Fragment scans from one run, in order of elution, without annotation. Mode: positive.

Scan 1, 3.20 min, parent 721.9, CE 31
679.5 (999), 570.5 (945), 521.0 (443), 605.7 (383), 660.2 (295), 642.0 (282), 664.0 (276), 663.3 (266), 617.1 (264), 561.6 (250), 556.5 (238), 606.5 (232), 711.6 (226), 597.1 (207), 569.0 (175), 705.7 (169), 612.6 (166), 670.1 (164), 710.9 (134), 512.0 (126), 660.9 (120), 514.0 (120), 706.4 (114), 568.4 (109), 637.5 (108), 670.8 (107), 662.4 (106), 571.4 (105), 682.7 (103), 687.8 (101), 599.4 (93), 547.7 (91), 507.1 (90), 712.3 (89), 563.4 (89), 513.1 (81)

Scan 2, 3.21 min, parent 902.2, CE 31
852.4 (999), 853.3 (310), 822.9 (136), 843.2 (122), 877.5 (104), 878.4 (103), 739.3 (101), 867.4 (97), 605.5 (85), 888.7 (80), 763.5 (76), 798.6 (75), 520.9 (73), 814.3 (72), 830.1 (71), 663.5 (65), 855.2 (55), 844.2 (49), 887.1 (46), 568.7 (46), 888.0 (46), 873.8 (45), 754.5 (45), 764.5 (43), 760.2 (43), 855.9 (42), 570.9 (41), 863.7 (41), 860.7 (41)

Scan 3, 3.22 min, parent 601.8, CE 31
568.7 (999), 570.1 (221), 570.9 (187), 520.9 (185), 565.5 (171), 576.7 (151), 543.0 (137), 566.2 (115), 561.6 (112), 562.3 (103), 426.8 (76), 510.3 (67), 585.9 (62), 511.9 (58), 538.3 (56), 439.5 (56), 495.6 (52), 430.9 (46), 548.0 (40)

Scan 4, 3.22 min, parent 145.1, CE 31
85.1 (999), 127.1 (465), 86.1 (65), 103.2 (44)

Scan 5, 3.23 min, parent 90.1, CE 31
72.1 (999), 62.1 (302), 61.5 (195), 60.6 (58), 73.1 (48)

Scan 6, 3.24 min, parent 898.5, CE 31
845.8 (999), 845.0 (944), 878.5 (182), 836.1 (171), 763.5 (136), 877.5 (133), 885.2 (133), 817.8 (129), 712.8 (125), 750.0 (124), 663.4 (105), 776.5 (104), 811.9 (97), 600.6 (96), 864.5 (93), 823.7 (91), 850.8 (85), 570.5 (81), 716.1 (80), 882.6 (80), 764.5 (75), 563.6 (73), 859.5 (72), 863.8 (67), 869.8 (65), 887.3 (64), 814.3 (58), 743.9 (58), 732.8 (58), 837.3 (56), 520.8 (55), 813.3 (55), 861.5 (52), 860.6 (51), 727.9 (49), 879.6 (47)

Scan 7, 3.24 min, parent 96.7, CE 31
69.1 (999), 79.0 (826), 54.9 (438), 67.2 (59)

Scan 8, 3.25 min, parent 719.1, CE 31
674.6 (999), 570.5 (933), 520.9 (549), 655.7 (534), 606.6 (447), 675.3 (438), 707.1 (363), 561.5 (340), 638.4 (322), 708.0 (300), 613.5 (290), 556.6 (281), 663.2 (281), 563.8 (277), 605.9 (271), 664.1 (249), 600.7 (199), 512.1 (193), 597.6 (186), 679.6 (159), 706.5 (158), 506.9 (152), 596.7 (149), 634.0 (129), 701.1 (126), 562.4 (116), 521.8 (99), 571.5 (99), 639.1 (95), 703.4 (95), 591.9 (86), 564.6 (84), 708.7 (81), 609.2 (80), 614.4 (75), 547.6 (74)

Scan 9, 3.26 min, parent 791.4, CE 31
559.3 (999), 708.2 (670), 724.2 (474), 778.1 (460), 777.3 (430), 725.1 (382), 728.9 (329), 608.1 (322), 751.2 (295), 625.3 (295), 706.3 (265), 596.1 (251), 745.0 (233), 607.1 (230), 669.8 (223), 707.2 (208), 761.3 (202), 606.0 (186), 689.1 (186), 596.9 (173), 762.3 (168), 760.4 (165), 752.1 (157), 601.8 (150), 650.9 (128), 763.5 (111), 670.4 (111), 580.2 (106), 709.0 (106), 560.3 (101), 739.6 (97), 690.4 (95), 592.3 (92), 745.8 (89), 661.4 (88), 702.3 (85)

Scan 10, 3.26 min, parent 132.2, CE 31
86.2 (999)

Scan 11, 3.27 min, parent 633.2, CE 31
559.3 (999), 601.8 (833), 605.8 (682), 596.2 (396), 610.3 (392), 607.2 (341), 588.0 (327), 592.5 (245), 622.2 (191), 608.2 (174), 531.2 (150), 609.5 (135), 563.5 (130), 606.6 (107), 602.4 (106), 488.7 (97), 522.7 (97), 483.9 (95), 597.3 (89), 362.9 (86), 583.6 (80), 579.5 (78), 447.3 (77), 430.3 (63), 526.9 (61), 319.2 (61), 536.1 (58), 398.1 (44), 623.3 (43), 618.9 (40)

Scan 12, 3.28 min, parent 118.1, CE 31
72.2 (999)

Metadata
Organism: Rattus norvegicus
Acquired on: Thermo Q Exactive Orbitrap
Method: positive mode, reversed phase C18-PFP
Material: brain tissue
This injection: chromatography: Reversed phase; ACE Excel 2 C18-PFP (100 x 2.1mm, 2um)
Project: Cocaine administration and withdrawal
